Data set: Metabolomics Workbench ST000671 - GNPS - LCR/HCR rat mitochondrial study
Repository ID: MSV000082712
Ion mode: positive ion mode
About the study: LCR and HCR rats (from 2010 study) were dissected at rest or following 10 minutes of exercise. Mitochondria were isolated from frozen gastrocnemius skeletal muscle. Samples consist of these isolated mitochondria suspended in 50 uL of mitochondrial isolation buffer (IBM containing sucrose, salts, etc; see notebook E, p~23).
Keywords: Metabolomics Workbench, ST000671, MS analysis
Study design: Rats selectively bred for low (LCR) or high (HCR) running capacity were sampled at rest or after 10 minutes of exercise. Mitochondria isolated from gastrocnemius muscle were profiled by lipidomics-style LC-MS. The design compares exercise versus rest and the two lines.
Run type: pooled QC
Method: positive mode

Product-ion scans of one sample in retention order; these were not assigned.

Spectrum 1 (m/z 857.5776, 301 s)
(184.0747; 53)
(857.5806; 1000)

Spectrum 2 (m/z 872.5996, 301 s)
(177.1121; 303)
(689.5234; 449)
(759.2397; 942)
(813.4978; 627)
(814.5720; 651)
(854.5378; 1000)

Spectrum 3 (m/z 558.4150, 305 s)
(121.0691; 36)
(165.0891; 152)
(179.0696; 62)
(233.1926; 18)
(277.2205; 130)
(317.1391; 224)
(558.4181; 1000)

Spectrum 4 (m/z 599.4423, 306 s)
(59.0632; 24)
(599.4451; 1000)

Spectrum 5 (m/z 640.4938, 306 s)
(517.4695; 135)
(605.4471; 49)
(605.4731; 73)
(640.4994; 1000)

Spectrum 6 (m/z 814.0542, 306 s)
(133.0865; 37)
(184.0731; 108)
(233.1861; 39)
(752.5314; 53)
(778.4915; 54)
(780.5607; 108)
(796.5267; 91)
(796.5515; 46)
(796.5845; 55)
(814.0518; 1000)

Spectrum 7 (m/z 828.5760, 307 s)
(184.0715; 95)
(623.4788; 77)
(769.4760; 129)
(810.5732; 1000)

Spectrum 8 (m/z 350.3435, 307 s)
(84.0825; 48)
(86.0952; 24)
(112.0765; 21)
(186.0821; 53)
(350.3446; 1000)

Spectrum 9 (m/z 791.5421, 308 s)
(277.2089; 19)
(303.2282; 20)
(337.2634; 19)
(421.3127; 12)
(425.7569; 24)
(650.5175; 103)
(650.5379; 15)
(773.5635; 8)
(774.5118; 61)
(791.5394; 1000)

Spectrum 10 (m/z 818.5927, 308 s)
(184.0725; 880)
(385.2857; 60)
(490.2921; 84)
(623.5023; 927)
(635.4704; 140)
(759.4482; 354)
(759.4844; 80)
(782.5772; 60)
(784.5825; 664)
(800.5783; 1000)

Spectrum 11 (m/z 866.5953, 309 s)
(184.0733; 104)
(379.2453; 10)
(830.5671; 15)
(832.5710; 84)
(848.5696; 109)
(848.5961; 21)
(848.6110; 51)
(857.9881; 21)
(858.0853; 16)
(866.5995; 1000)

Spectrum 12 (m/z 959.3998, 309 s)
(59.0631; 43)
(959.3968; 1000)

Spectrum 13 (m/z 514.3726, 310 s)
(88.1129; 115)
(514.3762; 1000)

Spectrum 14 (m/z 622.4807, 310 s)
(83.0904; 92)
(100.1117; 359)
(133.0835; 186)
(265.1669; 99)
(277.2111; 151)
(278.2204; 101)
(527.2275; 139)
(605.4159; 1000)
(605.4359; 199)
(622.4888; 341)

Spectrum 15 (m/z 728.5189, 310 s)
(184.0735; 189)
(550.5132; 21)
(728.5162; 1000)

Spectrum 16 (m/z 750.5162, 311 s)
(87.0443; 9)
(184.0737; 114)
(277.2260; 62)
(312.2375; 17)
(567.4479; 111)
(690.4675; 98)
(691.4284; 123)
(750.5051; 1000)

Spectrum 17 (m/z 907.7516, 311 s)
(283.0163; 58)
(517.4725; 1000)
(649.5243; 54)
(651.5302; 489)
(651.5609; 62)
(665.5220; 59)
(808.5155; 55)
(822.5505; 55)
(890.5376; 82)
(890.5725; 68)

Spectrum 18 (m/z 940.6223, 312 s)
(131.0695; 16)
(177.1135; 14)
(648.4990; 9)
(858.4407; 41)
(880.5009; 104)
(880.5649; 21)
(922.4998; 21)
(940.6169; 1000)

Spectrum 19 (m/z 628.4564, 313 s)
(88.1200; 32)
(159.0833; 39)
(175.1113; 21)
(221.1094; 16)
(249.1124; 162)
(263.2126; 8)
(277.2191; 17)
(317.2062; 84)
(361.2353; 88)
(628.4540; 1000)

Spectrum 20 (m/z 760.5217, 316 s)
(184.0721; 255)
(575.5062; 1000)
(576.5163; 71)
(601.5237; 223)
(617.5156; 104)
(619.4771; 74)
(619.5229; 178)
(664.4600; 58)
(726.5182; 100)
(742.5353; 249)

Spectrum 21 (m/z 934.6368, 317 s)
(527.2993; 67)
(637.2894; 40)
(675.3537; 36)
(693.3576; 68)
(731.4260; 36)
(749.4222; 53)
(805.4750; 37)
(805.4931; 55)
(849.6171; 44)
(934.6381; 1000)

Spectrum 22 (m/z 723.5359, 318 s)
(248.0294; 41)
(333.1854; 16)
(540.4798; 192)
(664.4630; 335)
(706.4489; 23)
(723.5360; 1000)

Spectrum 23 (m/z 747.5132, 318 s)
(184.0770; 80)
(385.2798; 51)
(575.5096; 1000)

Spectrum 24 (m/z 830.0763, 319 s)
(124.9990; 66)
(184.0739; 1000)
(185.0758; 120)
(185.0866; 60)
(811.5930; 125)
(830.0707; 982)

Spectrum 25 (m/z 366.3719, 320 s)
(88.1142; 314)
(201.0349; 35)
(201.0469; 35)
(279.0959; 1000)
(306.1668; 43)
(349.3380; 232)
(349.3644; 93)
(366.3727; 698)

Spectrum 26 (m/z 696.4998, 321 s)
(277.2154; 40)
(580.5352; 58)
(581.5330; 135)
(696.4987; 1000)

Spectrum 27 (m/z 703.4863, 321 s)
(184.0684; 10)
(703.4895; 1000)

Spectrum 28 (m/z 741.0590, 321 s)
(88.1136; 550)
(133.0879; 231)
(191.1061; 231)
(219.1158; 370)
(233.1867; 393)
(277.2162; 1000)
(389.3435; 494)
(557.5174; 236)
(619.8951; 332)
(620.3917; 623)

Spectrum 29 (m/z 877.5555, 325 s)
(184.0764; 705)
(649.5120; 749)
(778.5236; 505)
(790.5667; 381)
(817.4990; 485)
(818.4750; 291)
(859.5098; 431)
(860.5637; 929)
(868.5302; 333)
(869.0544; 1000)

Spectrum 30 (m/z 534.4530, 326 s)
(88.1130; 469)
(143.1569; 107)
(461.4189; 400)
(474.2818; 49)
(517.3639; 1000)
(532.6885; 52)

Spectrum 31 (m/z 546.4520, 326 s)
(83.0818; 67)
(100.1109; 460)
(135.0820; 43)
(473.4047; 40)
(546.4556; 1000)

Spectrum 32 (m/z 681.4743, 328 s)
(681.4064; 24)
(681.4401; 193)
(681.4747; 1000)
(681.5427; 24)
(681.5648; 97)
(681.9649; 314)

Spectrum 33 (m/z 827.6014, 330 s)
(184.0752; 68)
(622.4968; 82)
(643.4623; 155)
(644.4721; 1000)
(767.4522; 48)
(767.4935; 45)
(768.4664; 975)
(809.5958; 227)

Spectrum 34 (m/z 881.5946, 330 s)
(490.3832; 370)
(491.3839; 371)
(672.3768; 434)
(748.5094; 343)
(780.5565; 701)
(818.4945; 359)
(823.5376; 360)
(823.5685; 1000)
(837.5381; 363)
(864.6246; 492)

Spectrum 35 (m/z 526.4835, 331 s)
(100.1118; 1000)
(385.2681; 916)
(491.3663; 443)

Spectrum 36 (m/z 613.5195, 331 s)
(356.0702; 51)
(519.4764; 137)
(519.4915; 560)
(613.5165; 1000)

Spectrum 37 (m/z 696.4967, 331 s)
(165.0887; 28)
(277.2160; 110)
(581.5392; 71)
(679.4069; 77)
(696.4940; 1000)

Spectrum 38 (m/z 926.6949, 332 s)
(184.0757; 13)
(443.2568; 118)
(534.5043; 22)
(652.5349; 48)
(852.5068; 55)
(868.5859; 83)
(908.5865; 28)
(926.7014; 1000)

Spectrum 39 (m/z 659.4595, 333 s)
(659.2755; 32)
(659.3879; 32)
(659.4614; 1000)
(659.4809; 415)
(659.5020; 64)

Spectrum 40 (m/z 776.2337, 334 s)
(281.0550; 407)
(355.0703; 589)
(371.1101; 552)
(427.2998; 377)
(429.0957; 611)
(593.4501; 571)
(634.4909; 284)
(717.4565; 1000)
(767.5313; 216)
(776.2416; 484)

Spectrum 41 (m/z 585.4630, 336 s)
(59.0624; 96)
(59.0693; 44)
(385.2766; 150)
(585.4564; 1000)

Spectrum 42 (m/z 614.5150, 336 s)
(88.0789; 20)
(88.1121; 109)
(100.1162; 32)
(309.0416; 19)
(614.5095; 1000)

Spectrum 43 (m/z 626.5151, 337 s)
(100.1146; 67)
(100.1247; 14)
(626.5163; 1000)

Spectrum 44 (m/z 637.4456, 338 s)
(184.0780; 12)
(619.3504; 64)
(637.4490; 1000)

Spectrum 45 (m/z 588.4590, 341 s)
(165.0891; 76)
(347.1873; 258)
(571.4387; 94)
(588.4584; 1000)

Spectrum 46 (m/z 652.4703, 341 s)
(341.3077; 49)
(652.4766; 1000)

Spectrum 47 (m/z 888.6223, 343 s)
(184.0746; 100)
(341.3073; 32)
(342.3116; 31)
(627.5386; 67)
(628.5396; 429)
(830.5651; 1000)
(871.3815; 341)

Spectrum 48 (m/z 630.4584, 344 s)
(57.0704; 16)
(121.0603; 24)
(133.0819; 8)
(147.0842; 10)
(165.0949; 15)
(223.1021; 8)
(277.2247; 27)
(279.1513; 21)
(531.4010; 42)
(630.4548; 1000)

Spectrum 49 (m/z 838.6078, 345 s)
(651.5353; 131)
(652.5354; 226)
(653.5419; 1000)
(780.5562; 92)

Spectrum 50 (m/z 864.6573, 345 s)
(184.0742; 150)
(603.5269; 43)
(603.5475; 43)
(604.5385; 386)
(651.5324; 156)
(652.5364; 508)
(679.5573; 36)
(806.5690; 661)
(846.5992; 114)
(847.5659; 1000)

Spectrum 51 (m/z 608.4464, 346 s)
(57.0741; 20)
(131.0734; 22)
(147.0724; 11)
(147.0822; 11)
(149.0939; 11)
(165.0931; 12)
(277.2134; 55)
(321.2390; 25)
(487.7994; 31)
(608.4446; 1000)

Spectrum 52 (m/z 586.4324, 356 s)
(57.0708; 26)
(87.0406; 9)
(121.0690; 38)
(133.0921; 6)
(233.1965; 30)
(586.4290; 1000)

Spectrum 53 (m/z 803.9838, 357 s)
(184.0724; 1000)
(603.5306; 478)
(620.4662; 424)
(621.4742; 655)
(621.4877; 334)
(744.4739; 398)
(745.4594; 712)
(745.5410; 631)
(745.5809; 612)
(783.5884; 545)

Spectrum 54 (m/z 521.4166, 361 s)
(163.0396; 271)
(181.0503; 69)
(183.0585; 35)
(392.2899; 101)
(433.3329; 301)
(465.3613; 624)
(489.3930; 395)
(521.4244; 1000)

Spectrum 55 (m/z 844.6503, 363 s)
(162.9550; 55)
(184.0728; 119)
(627.5363; 76)
(628.5476; 75)
(661.4613; 115)
(767.5671; 40)
(785.4531; 1000)
(844.6440; 857)

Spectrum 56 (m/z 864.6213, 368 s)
(184.0729; 127)
(806.5695; 1000)
(864.6253; 213)

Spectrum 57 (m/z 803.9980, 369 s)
(184.0738; 621)
(185.0768; 68)
(579.5419; 83)
(621.4889; 274)
(662.5362; 106)
(745.4537; 70)
(745.4890; 152)
(782.5730; 995)
(783.5735; 1000)
(784.5776; 334)

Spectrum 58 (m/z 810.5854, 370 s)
(184.0730; 131)
(185.0760; 50)
(186.0773; 31)
(187.0799; 5)
(810.5862; 1000)

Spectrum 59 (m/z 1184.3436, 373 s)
(184.0721; 116)
(526.3277; 111)
(745.4715; 61)
(758.5677; 143)
(780.5284; 119)
(782.5725; 863)
(783.5649; 97)
(804.5547; 1000)
(805.5531; 170)
(806.5687; 59)

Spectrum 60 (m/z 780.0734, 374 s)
(184.0719; 692)
(478.3344; 61)
(575.5063; 51)
(597.4920; 288)
(721.4542; 57)
(721.4826; 189)
(758.5671; 774)
(759.5787; 1000)
(760.5925; 252)
(762.6218; 39)

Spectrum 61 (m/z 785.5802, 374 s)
(124.9999; 6)
(184.0732; 186)
(185.0761; 65)
(186.0777; 40)
(783.0792; 6)
(785.5810; 1000)

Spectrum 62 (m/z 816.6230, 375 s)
(184.0731; 178)
(675.5309; 50)
(758.5688; 1000)

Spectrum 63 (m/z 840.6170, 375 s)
(184.0733; 144)
(654.5538; 32)
(655.5677; 586)
(699.5366; 345)
(782.5711; 1000)
(823.5560; 30)

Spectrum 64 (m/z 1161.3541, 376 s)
(184.0730; 156)
(758.5671; 594)
(758.5928; 178)
(759.5791; 345)
(780.5499; 368)
(781.5588; 340)
(782.5734; 1000)
(783.5771; 203)
(804.5487; 235)
(1161.3447; 658)

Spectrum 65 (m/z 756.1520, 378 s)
(184.0732; 1000)
(197.1186; 69)
(283.1492; 132)
(567.3914; 304)
(648.5065; 275)
(721.5406; 79)
(730.4719; 106)
(731.4624; 133)
(731.4835; 239)
(738.4683; 80)

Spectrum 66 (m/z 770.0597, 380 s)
(184.0712; 195)
(580.5384; 1000)
(597.5023; 111)
(598.5032; 111)
(600.5083; 355)
(628.5295; 178)
(721.4923; 118)
(722.4653; 122)
(758.5690; 353)
(759.5598; 246)

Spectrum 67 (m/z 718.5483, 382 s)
(184.0728; 204)
(185.0761; 33)
(575.4998; 87)
(576.5067; 168)
(577.5104; 1000)

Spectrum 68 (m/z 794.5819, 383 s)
(184.0741; 96)
(605.5504; 389)
(625.5189; 78)
(651.5297; 21)
(652.5303; 25)
(653.5428; 157)
(758.5606; 23)
(777.4865; 21)
(777.5735; 23)
(794.5783; 1000)

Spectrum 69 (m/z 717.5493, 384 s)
(184.0736; 146)
(575.5037; 93)
(576.5076; 1000)

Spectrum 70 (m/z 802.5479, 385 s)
(197.0807; 138)
(385.2736; 224)
(526.2776; 50)
(526.2932; 154)
(764.5173; 64)
(767.5543; 39)
(785.5692; 138)
(785.5961; 58)
(791.5922; 70)
(802.5489; 1000)

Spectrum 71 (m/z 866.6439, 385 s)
(184.0742; 122)
(625.5205; 34)
(681.5830; 68)
(767.5269; 31)
(767.5737; 39)
(806.5274; 45)
(808.5812; 1000)
(866.6331; 187)

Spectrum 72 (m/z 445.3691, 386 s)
(149.0935; 133)
(209.1132; 52)
(315.1746; 322)
(316.1826; 1000)
(399.3596; 290)
(417.3782; 74)
(428.3183; 375)
(445.3669; 230)

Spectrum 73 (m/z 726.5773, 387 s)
(283.2615; 322)
(726.5868; 1000)

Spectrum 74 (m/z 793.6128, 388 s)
(184.0731; 648)
(185.0758; 213)
(186.0777; 120)
(651.5328; 97)
(652.5374; 1000)
(784.5915; 37)

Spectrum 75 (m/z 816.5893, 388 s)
(184.0731; 140)
(550.3226; 12)
(675.5323; 383)
(758.5681; 98)
(816.5809; 1000)

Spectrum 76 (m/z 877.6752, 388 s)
(184.0718; 82)
(790.5753; 1000)
(877.6862; 127)

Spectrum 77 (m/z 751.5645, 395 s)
(364.2613; 244)
(365.2655; 319)
(366.2685; 253)
(367.2717; 89)
(385.2735; 248)
(386.2767; 621)
(387.2809; 837)
(388.2870; 537)
(609.5156; 145)
(610.5247; 1000)

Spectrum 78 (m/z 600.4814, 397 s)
(89.0603; 400)
(133.0874; 1000)
(177.1104; 308)
(415.2456; 941)
(415.2648; 706)

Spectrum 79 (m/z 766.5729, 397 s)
(184.0736; 182)
(341.3057; 90)
(625.5198; 1000)

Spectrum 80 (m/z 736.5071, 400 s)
(124.9993; 33)
(184.0729; 1000)
(185.0763; 270)
(186.0770; 103)
(385.2762; 73)
(526.2920; 70)
(736.5025; 70)

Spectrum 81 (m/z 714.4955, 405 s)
(184.0741; 148)
(283.2594; 197)
(385.2740; 964)
(469.3458; 76)
(526.2925; 800)
(570.3468; 84)
(623.5042; 263)
(647.4380; 367)
(664.4559; 432)
(714.4926; 1000)

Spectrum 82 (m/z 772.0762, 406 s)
(184.0740; 1000)
(504.3538; 54)
(577.5167; 69)
(599.5048; 134)
(630.5267; 67)
(723.4868; 183)
(724.4819; 65)
(760.5830; 998)
(761.5920; 825)
(772.0795; 190)

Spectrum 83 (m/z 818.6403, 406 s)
(184.0732; 250)
(677.5450; 71)
(760.5848; 1000)

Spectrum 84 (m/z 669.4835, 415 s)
(133.0885; 35)
(177.1078; 61)
(184.0728; 1000)
(233.1939; 70)
(277.2141; 111)
(283.2603; 220)
(385.2781; 90)
(550.3220; 108)
(568.3295; 439)
(568.3548; 641)

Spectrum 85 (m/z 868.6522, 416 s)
(184.0727; 126)
(627.5383; 38)
(628.5399; 164)
(768.5568; 40)
(769.5555; 199)
(808.5007; 34)
(810.5959; 1000)
(868.6549; 255)

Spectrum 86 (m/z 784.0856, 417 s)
(124.9977; 31)
(184.0735; 1000)
(185.0752; 151)
(603.5394; 30)
(628.5265; 40)

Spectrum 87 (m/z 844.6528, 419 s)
(184.0735; 127)
(604.5382; 55)
(745.5591; 57)
(786.6013; 1000)
(844.6574; 215)

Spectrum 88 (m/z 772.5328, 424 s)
(184.0743; 768)
(385.2729; 330)
(574.5508; 111)
(603.5416; 698)
(629.5455; 126)
(629.5707; 58)
(630.5537; 364)
(631.5626; 1000)
(752.5289; 185)
(772.5248; 548)

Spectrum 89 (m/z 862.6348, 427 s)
(184.0712; 147)
(517.4001; 18)
(627.5585; 9)
(635.5407; 8)
(775.6000; 29)
(802.4998; 12)
(804.5803; 12)
(829.4868; 43)
(854.0078; 11)
(862.6304; 1000)

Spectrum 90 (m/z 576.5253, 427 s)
(89.0608; 83)
(133.0859; 131)
(165.0897; 133)
(177.1139; 99)
(233.1883; 170)
(277.2171; 278)
(321.2435; 133)
(447.2606; 163)
(503.4684; 323)
(559.3831; 1000)

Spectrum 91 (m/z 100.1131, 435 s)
(55.0569; 1000)
(83.0878; 633)
(100.1138; 831)

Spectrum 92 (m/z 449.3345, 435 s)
(59.0606; 604)
(59.0692; 181)
(449.3299; 1000)

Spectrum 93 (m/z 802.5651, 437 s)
(184.0722; 145)
(185.0776; 52)
(186.0725; 23)
(385.2704; 95)
(743.4664; 55)
(743.4921; 55)
(744.6007; 20)
(759.5225; 78)
(784.5789; 46)
(802.5660; 1000)

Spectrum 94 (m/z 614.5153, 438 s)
(100.1080; 38)
(100.1148; 221)
(266.9999; 25)
(281.0122; 76)
(614.5089; 1000)

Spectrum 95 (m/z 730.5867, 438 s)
(295.3261; 91)
(307.2872; 93)
(337.2758; 525)
(338.2775; 1000)
(339.2812; 609)
(387.2877; 209)
(392.2934; 267)
(393.2977; 395)
(394.3072; 121)
(589.5539; 805)

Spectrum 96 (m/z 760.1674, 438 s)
(184.0745; 1000)
(618.5528; 240)

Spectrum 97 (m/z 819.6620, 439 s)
(184.0731; 321)
(185.0749; 49)
(429.2423; 78)
(579.5370; 938)
(716.4671; 138)
(720.5588; 714)
(758.5007; 97)
(759.5038; 1000)
(761.5893; 273)
(762.5927; 73)

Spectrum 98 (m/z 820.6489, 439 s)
(184.0736; 244)
(580.5387; 34)
(679.5668; 49)
(762.6025; 1000)

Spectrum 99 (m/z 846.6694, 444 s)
(184.0733; 131)
(661.6140; 273)
(788.6177; 1000)

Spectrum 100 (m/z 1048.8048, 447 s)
(429.3708; 591)
(658.5406; 87)
(1040.1949; 20)
(1048.7921; 1000)
